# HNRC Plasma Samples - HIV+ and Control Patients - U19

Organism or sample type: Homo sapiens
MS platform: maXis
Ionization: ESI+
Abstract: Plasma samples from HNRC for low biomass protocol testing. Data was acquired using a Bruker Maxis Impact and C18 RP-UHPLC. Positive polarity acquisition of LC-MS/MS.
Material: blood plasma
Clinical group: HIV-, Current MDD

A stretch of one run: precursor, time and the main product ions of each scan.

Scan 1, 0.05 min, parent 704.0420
644.0106 [100] 645.0112 [14] 602.0358 [12] 622.0278 [7] 685.9794 [4]

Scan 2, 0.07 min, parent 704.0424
644.0100 [100] 645.0089 [20] 622.0256 [11] 602.0255 [10] 84.0790 [6] 685.9846 [4]

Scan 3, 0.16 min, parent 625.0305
622.0292 [100] 623.0318 [19] 540.0066 [12] 477.9900 [5] 558.0181 [4] 475.9937 [3] 393.9716 [3] 455.9890 [2]

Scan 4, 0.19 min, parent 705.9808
216.9236 [100] 226.9514 [49] 232.8969 [43] 278.8932 [40] 96.9218 [37] 218.9191 [28] 158.9647 [28] 206.8947 [24] 191.0779 [24] 112.8955 [23] 288.9250 [21] 203.0529 [21] 326.8180 [20] 392.7989 [20] 242.9278 [20] 90.9767 [17] 200.0412 [17] 98.9189 [16] 80.9483 [15] 256.8239 [15] 208.8916 [14] 264.8529 [13] 280.8898 [13] 220.9362 [12] 266.8524 [12] 328.8223 [12] 106.9493 [12] 222.8688 [11]

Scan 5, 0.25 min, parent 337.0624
337.0619 [100] 204.0245 [61] 279.0571 [52] 132.0036 [41] 203.0774 [30] 146.0194 [29] 178.0090 [24] 175.0463 [21] 233.0525 [19] 138.0533 [11] 160.0352 [11] 221.0886 [10] 261.0464 [9] 189.0616 [9] 247.0671 [9] 221.0521 [8] 235.0658 [8] 217.0560 [6] 164.0303 [5] 205.0288 [4] 174.0154 [4] 182.0438 [4] 203.0439 [4] 134.0204 [4] 280.0585 [4] 103.9843 [4] 120.0042 [3] 190.0092 [3]

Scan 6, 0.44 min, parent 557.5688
217.0818 [100] 245.0760 [50] 110.0708 [35] 199.0705 [26] 181.0632 [24] 256.0921 [11] 171.0752 [11] 267.1104 [11] 154.0490 [11] 172.0636 [10] 88.0408 [9] 147.1142 [9] 296.1343 [8] 102.0540 [8] 157.0625 [7] 218.0858 [7] 246.0793 [7] 84.0419 [7] 270.1129 [6] 115.0526 [6] 234.0960 [6] 288.1239 [6] 183.0741 [5] 228.1023 [5] 306.1197 [5]

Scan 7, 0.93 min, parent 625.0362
622.0287 [100] 623.0317 [19] 540.0062 [12] 477.9894 [5] 558.0163 [4] 455.9879 [3] 393.9723 [3] 475.9948 [2]

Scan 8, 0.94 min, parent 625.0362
622.0285 [100] 623.0314 [19] 540.0065 [12] 477.9897 [5] 558.0164 [4] 393.9721 [3] 475.9952 [3] 455.9891 [3]

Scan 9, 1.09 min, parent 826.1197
622.0281 [100] 188.0706 [35] 623.0316 [19] 205.0979 [15] 624.0299 [3] 540.0081 [2]

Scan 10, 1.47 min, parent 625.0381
622.0290 [100] 623.0321 [19] 540.0077 [13] 477.9899 [5] 558.0178 [4] 393.9722 [3] 475.9939 [3] 455.9882 [2]

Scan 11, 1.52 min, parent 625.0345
622.0286 [100] 623.0313 [20] 540.0060 [11] 477.9899 [4] 558.0165 [3] 393.9709 [3] 475.9941 [2] 455.9876 [2]

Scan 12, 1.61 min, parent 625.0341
622.0290 [100] 623.0316 [19] 540.0066 [12] 477.9900 [4] 558.0173 [4] 393.9719 [3] 475.9958 [3] 455.9886 [2]

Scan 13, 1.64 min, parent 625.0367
622.0288 [100] 623.0310 [20] 540.0064 [12] 477.9899 [4] 558.0176 [4] 475.9939 [2] 393.9720 [2] 455.9877 [2]

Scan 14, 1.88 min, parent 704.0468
644.0090 [100] 645.0123 [19] 602.0220 [14] 643.9295 [5] 622.0221 [5] 84.0818 [4]

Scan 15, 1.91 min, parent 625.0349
622.0287 [100] 623.0315 [19] 540.0063 [11] 477.9901 [5] 558.0172 [4] 475.9947 [3] 393.9717 [3]

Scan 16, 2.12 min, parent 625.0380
622.0288 [100] 623.0319 [19] 540.0069 [12] 477.9900 [5] 558.0170 [5] 393.9720 [3] 475.9937 [3] 455.9879 [2]

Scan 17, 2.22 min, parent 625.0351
622.0286 [100] 623.0316 [19] 540.0065 [12] 477.9898 [5] 558.0174 [4] 475.9944 [3] 455.9876 [3] 393.9724 [2]

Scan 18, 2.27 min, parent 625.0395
622.0289 [100] 623.0314 [19] 540.0064 [12] 477.9904 [5] 558.0169 [4] 393.9727 [3] 475.9940 [3] 455.9888 [2]

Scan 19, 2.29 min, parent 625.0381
622.0289 [100] 623.0315 [18] 540.0070 [12] 477.9901 [5] 558.0161 [4] 393.9722 [3] 475.9945 [3] 455.9890 [3] 413.9781 [2]

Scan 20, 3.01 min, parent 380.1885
129.1021 [100] 136.0753 [91] 223.1059 [84] 196.1064 [55] 170.1080 [43] 176.8953 [43] 179.0898 [40]

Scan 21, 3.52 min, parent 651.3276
239.1148 [100] 352.1976 [45] 167.0949 [21] 195.0887 [19] 651.3288 [17] 222.0876 [16] 423.2362 [16] 211.1218 [15] 288.2075 [12] 223.1561 [11] 240.1167 [10] 175.1180 [10] 417.2446 [10] 350.1849 [10] 166.0620 [9] 251.1536 [9] 221.1077 [8] 110.0715 [8] 193.1060 [6] 233.1331 [6] 332.1119 [6] 418.2519 [6] 353.2021 [6] 348.1520 [5] 169.0992 [4] 141.1039 [4] 334.1873 [4] 136.0758 [4]

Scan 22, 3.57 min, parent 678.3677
173.1293 [100] 642.3564 [37] 201.1235 [36] 258.1451 [23] 175.1201 [17] 327.1683 [15] 345.1754 [11] 240.1364 [10] 329.1792 [8] 339.2027 [8] 643.3632 [8] 440.2527 [7] 625.3323 [7] 174.1303 [7] 511.2896 [6] 622.0294 [6] 468.2494 [6] 86.0960 [5] 244.1340 [5] 412.2578 [5] 186.0874 [5] 128.1066 [5] 183.1494 [5] 287.1366 [4] 211.1466 [4] 678.3717 [4] 202.1277 [4] 101.0718 [4]

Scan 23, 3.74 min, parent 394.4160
120.0793 [100] 175.1228 [68] 112.0877 [60] 336.0845 [55] 141.0672 [51] 264.0776 [47] 331.2088 [44] 274.1879 [43] 72.0792 [36] 159.0740 [36] 293.1273 [35] 242.0573 [34] 115.0514 [33] 145.0602 [32] 209.0967 [32] 224.0373 [31] 361.1864 [31] 102.0538 [30] 129.1036 [30] 282.9481 [28] 147.1127 [28] 260.0563 [28] 364.0967 [28] 326.9876 [27] 84.0460 [27]

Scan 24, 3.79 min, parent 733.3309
645.3315 [100] 242.0786 [55] 445.2516 [50] 187.0719 [46] 185.0560 [41] 175.0723 [36] 574.2921 [32] 389.1306 [28] 175.1206 [25] 646.3364 [25] 260.0876 [24] 203.0662 [23] 446.2539 [20] 120.0794 [17] 561.1819 [16] 388.2314 [14] 575.3005 [13] 708.2418 [12] 102.0541 [11] 159.0774 [11] 359.1175 [11] 243.0801 [10] 284.0934 [10] 724.3226 [10] 456.1346 [10] 733.3336 [10] 446.1542 [10] 543.1709 [9]

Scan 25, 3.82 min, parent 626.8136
624.0324 [100] 623.0303 [36] 542.0106 [11] 625.0382 [10] 528.2476 [8] 541.0127 [7] 211.1088 [5] 560.0230 [5] 478.0014 [5] 228.1367 [5] 622.0262 [5] 422.2424 [4] 233.1285 [4] 258.1454 [4] 169.1319 [3] 623.9513 [3] 261.1255 [3] 194.0831 [3] 540.0023 [3] 431.1894 [3] 292.9287 [3] 351.9717 [3] 257.1648 [2] 395.9661 [2] 197.1303 [2] 117.1014 [2] 275.1790 [2] 413.9797 [2]

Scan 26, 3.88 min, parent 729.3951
562.2990 [100] 212.1415 [80] 276.1401 [68] 729.3920 [66] 563.3037 [39] 184.1092 [37] 129.1027 [34] 326.1758 [27] 269.1268 [25] 169.1348 [24] 294.1856 [23] 425.2368 [18] 213.0869 [17] 353.2217 [16] 493.7719 [16] 388.1982 [14] 661.3678 [14] 197.1290 [14] 472.2589 [13] 545.2690 [13] 408.2262 [12] 389.2043 [11] 621.3620 [11] 697.8997 [11] 522.2946 [10] 416.1930 [10] 139.0909 [10] 185.1156 [9]

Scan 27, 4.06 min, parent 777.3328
333.1882 [100] 684.3474 [95] 480.2576 [78] 175.1197 [53] 240.1350 [44] 246.1571 [37] 685.3470 [31] 337.1511 [26] 497.1993 [25] 268.1320 [25] 627.3261 [23] 481.2596 [20] 382.1763 [20] 740.2783 [18] 498.1870 [18] 120.0825 [17] 230.0774 [17] 72.0800 [17] 345.1050 [17] 244.0928 [16] 231.0612 [16] 334.1918 [16] 354.1750 [13] 185.0572 [13] 158.0914 [12] 480.1728 [11] 741.2676 [11] 612.2297 [10]

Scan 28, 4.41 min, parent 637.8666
227.1768 [100] 199.1826 [51] 326.2448 [42] 199.1455 [21] 136.0759 [20] 213.1629 [15] 86.0975 [13] 263.1432 [12] 159.0960 [11] 344.6815 [10] 327.2502 [10] 344.1741 [9] 387.2011 [8] 228.1830 [8] 200.1802 [8] 277.1595 [7] 285.1432 [7] 404.2195 [7] 602.0303 [7] 426.2216 [7] 312.2318 [6] 185.1611 [6] 362.2023 [6] 405.2271 [5]

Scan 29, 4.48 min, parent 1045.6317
1045.6281 [100] 798.3518 [19] 263.1074 [18] 819.4666 [11] 350.1407 [10] 820.4587 [9] 333.0626 [8] 784.3649 [8] 799.3529 [8] 310.2129 [8] 449.2203 [7] 536.2459 [7] 800.3448 [5] 324.2234 [5] 439.2595 [5] 423.2990 [5] 785.3635 [4] 697.3423 [4] 166.0548 [4] 421.2184 [4] 510.2616 [3] 211.1075 [3] 403.2018 [3] 536.3725 [3] 197.1305 [3] 518.2391 [3] 169.1339 [3] 302.1501 [3]

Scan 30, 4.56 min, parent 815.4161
815.4161 [100] 340.1254 [43] 427.1559 [34] 110.0712 [32] 409.1476 [26] 225.0983 [20] 322.1163 [19] 522.2292 [13] 661.3734 [13] 714.3857 [13] 540.2435 [12] 714.8867 [12] 806.9143 [12] 175.1200 [11] 806.4118 [11] 304.1044 [10] 341.1300 [9] 399.1624 [9] 494.2385 [9] 294.1203 [8] 807.4116 [7] 641.2838 [7] 623.2761 [7] 774.4564 [6] 401.2856 [6] 312.1291 [6] 197.1050 [6] 757.9006 [6]

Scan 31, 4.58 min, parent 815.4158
815.4155 [100] 340.1256 [58] 427.1557 [53] 110.0713 [34] 322.1200 [29] 225.0980 [28] 806.9142 [22] 428.1619 [20] 714.3834 [20] 715.3883 [19] 540.2389 [16] 304.1057 [16] 409.1455 [15] 175.1193 [14] 522.2310 [14] 806.4141 [14] 807.4164 [13] 207.0885 [12] 661.3583 [11] 705.3773 [10] 391.1340 [10] 288.2003 [10] 523.2407 [10] 757.9041 [9] 399.1677 [9] 401.2883 [8] 278.1311 [8] 662.3783 [7]

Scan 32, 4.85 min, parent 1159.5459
376.1918 [100] 1159.5466 [94] 911.4285 [79] 463.2218 [50] 784.3645 [24] 912.4392 [23] 536.2454 [22] 279.1414 [19] 377.1929 [15] 766.3568 [14] 767.3564 [13] 756.3694 [13] 697.3372 [12] 913.4427 [12] 302.1552 [12] 679.3190 [12] 312.1977 [11] 848.4456 [11] 519.2498 [9] 399.2238 [9] 619.2847 [9] 378.1931 [9] 610.2864 [9] 464.2172 [9] 785.3675 [8] 847.4440 [8] 450.2234 [8] 245.0961 [8]

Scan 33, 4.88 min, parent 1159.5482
376.1905 [100] 1159.5569 [86] 911.4295 [54] 912.4388 [31] 463.2217 [21] 536.2510 [21] 784.3611 [17] 377.1887 [14] 610.2911 [14] 312.1923 [14] 449.2170 [12] 766.3602 [12] 464.2282 [11] 913.4371 [9] 279.1418 [9] 537.2556 [9] 378.1924 [9] 847.4287 [9] 302.1531 [9] 697.3228 [8] 518.2422 [8] 245.0942 [8] 785.3712 [7] 1141.5507 [7] 633.2985 [6] 421.2257 [6] 532.2646 [6] 501.2115 [5]

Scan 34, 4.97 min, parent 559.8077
558.2365 [100] 510.2560 [89] 556.2418 [80] 506.2417 [75] 337.2598 [74]

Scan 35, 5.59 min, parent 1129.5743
288.1566 [100] 169.0977 [22] 289.1595 [17] 270.1454 [14] 141.1018 [8] 416.2155 [8] 816.4089 [7] 472.2411 [7] 574.2874 [5] 230.1145 [5] 945.5019 [5] 571.3043 [5] 687.3652 [5] 398.1992 [5] 511.2533 [4] 359.1550 [4] 191.1056 [4] 444.2441 [4] 688.3751 [3] 685.3535 [3] 173.0922 [3] 341.1497 [3] 832.4252 [3] 269.1238 [3] 229.1181 [3] 270.1122 [3] 70.0653 [3] 628.3279 [3]

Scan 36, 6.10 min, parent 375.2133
302.1874 [100] 292.2029 [80] 293.1888 [65] 209.1297 [58] 275.1770 [24] 303.1927 [22] 218.1296 [21] 358.2500 [17] 294.1938 [13] 208.1471 [12] 219.1187 [8] 343.2286 [8] 210.1173 [8] 126.0551 [6] 125.0697 [5] 262.2545 [5] 276.1724 [5] 357.1743 [5] 191.1175 [4] 91.0531 [3] 339.1623 [3] 274.1900 [3] 359.2573 [3] 131.0025 [3] 304.1856 [3] 125.0948 [2] 261.0815 [2]

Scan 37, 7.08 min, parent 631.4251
335.1904 [100] 353.2007 [64] 317.1803 [40] 336.1938 [18] 354.2059 [13] 318.1830 [8] 595.3990 [5] 337.1969 [3] 355.2032 [3] 596.4068 [2]

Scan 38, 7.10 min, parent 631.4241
335.1905 [100] 353.2011 [82] 317.1800 [32] 336.1957 [23] 354.2072 [14] 318.1824 [9] 595.3966 [4] 337.1942 [4] 355.2111 [3] 371.2087 [2]

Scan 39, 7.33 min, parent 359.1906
341.1794 [100] 359.1899 [56] 342.1815 [30] 209.0520 [11] 207.0370 [8] 128.9825 [7] 110.9771 [7] 91.0552 [7] 214.0508 [5] 195.1159 [5]

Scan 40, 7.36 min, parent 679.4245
359.1915 [100] 341.1820 [74] 342.1846 [26] 360.1946 [24] 361.2027 [22] 377.1986 [16] 622.0319 [14] 343.1898 [7] 344.2013 [6] 640.2887 [6] 357.1606 [5]

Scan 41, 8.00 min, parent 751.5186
751.5169 [100] 493.3763 [5] 283.0204 [3]

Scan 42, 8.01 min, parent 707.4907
707.4921 [100] 355.2311 [2]

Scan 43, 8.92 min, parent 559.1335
559.1317 [100] 357.0704 [7] 301.0618 [6] 223.0638 [5] 300.0699 [4] 225.0561 [4] 355.0698 [4] 356.0754 [4] 299.0551 [3] 287.0056 [3] 227.0386 [3] 358.0727 [3] 209.0236 [3] 557.3840 [2] 373.0984 [2] 281.0537 [2] 557.3297 [2] 205.0829 [2]

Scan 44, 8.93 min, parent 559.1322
559.1318 [100] 301.0610 [5] 357.0660 [5] 299.0626 [4] 224.0667 [4] 286.0092 [4] 225.0623 [3] 287.0069 [3] 356.0706 [3] 285.0125 [3] 226.0478 [3] 268.9937 [2] 300.0746 [2] 339.2544 [2] 223.0621 [2] 227.0434 [2] 359.0650 [2] 283.0467 [1] 358.0658 [1] 282.0513 [1] 355.0636 [1] 80.9473 [1]

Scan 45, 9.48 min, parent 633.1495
633.1497 [100] 357.0673 [11] 355.0726 [9] 356.0712 [7] 223.0652 [6] 299.0658 [5] 225.0582 [4] 361.0258 [4] 301.0614 [4] 224.0644 [4] 358.0710 [3] 285.0132 [3] 431.0946 [3] 287.0081 [3] 300.0674 [2] 359.0744 [2] 73.0475 [2] 371.0949 [2] 373.0954 [2] 227.0368 [2] 286.0138 [2] 305.0268 [2] 281.0540 [2] 266.9992 [2] 359.0245 [1] 362.0319 [1] 80.9474 [1] 360.0294 [1]

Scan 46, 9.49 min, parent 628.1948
355.0702 [100] 223.0648 [53] 299.0618 [49] 285.0105 [38] 356.0703 [32] 359.0304 [26] 371.1028 [24] 225.0432 [21] 357.0717 [18] 281.0509 [14] 300.0616 [12] 429.0894 [11] 267.0013 [10] 224.0662 [10] 286.0143 [10] 167.0575 [9] 341.0188 [9] 297.0842 [8] 73.0463 [7] 301.0592 [7] 360.0321 [6] 226.0466 [5] 372.1051 [5] 358.0692 [5] 268.0006 [5] 361.0270 [5] 430.0875 [5] 149.0432 [4]

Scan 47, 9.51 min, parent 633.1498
633.1496 [100] 357.0669 [14] 355.0692 [7] 358.0716 [7] 223.0628 [6] 285.0149 [6] 301.0613 [5] 225.0614 [5] 356.0721 [5] 287.0076 [4] 373.0956 [4] 299.0623 [4] 300.0659 [3] 224.0664 [3] 359.0298 [2] 283.0502 [2] 361.0271 [2] 359.0696 [2] 286.0096 [2] 268.9999 [2] 282.0526 [2] 372.1115 [2] 288.0088 [2] 343.0201 [2] 302.0706 [1] 226.0695 [1] 360.0293 [1] 281.0492 [1]

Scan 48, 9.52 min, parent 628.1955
355.0690 [100] 223.0639 [66] 299.0624 [41] 356.0718 [40] 285.0099 [39] 359.0284 [34] 225.0447 [23] 357.0668 [19] 281.0518 [16] 371.0999 [16] 267.0005 [13] 300.0651 [11] 360.0300 [11] 429.0889 [11] 224.0631 [11] 341.0191 [11] 167.0555 [10] 286.0123 [9] 372.1071 [8] 301.0628 [8] 73.0467 [8] 430.0859 [7] 287.0078 [7] 297.0839 [5] 239.0953 [5] 342.0222 [5] 207.0351 [5] 373.0942 [5]

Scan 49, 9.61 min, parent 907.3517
907.3477 [100] 283.0179 [1] 887.3746 [1] 886.3730 [1] 515.1953 [1] 649.5039 [1] 119.0842 [1] 649.5381 [1]

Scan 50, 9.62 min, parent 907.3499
907.3505 [100] 283.0184 [1] 887.3498 [1] 515.2075 [1] 768.2905 [1] 198.8623 [1]

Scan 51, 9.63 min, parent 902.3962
885.3745 [100] 886.3721 [83] 119.0842 [43] 284.8164 [28] 767.2901 [27] 887.3721 [24] 283.0264 [21] 808.3177 [20]
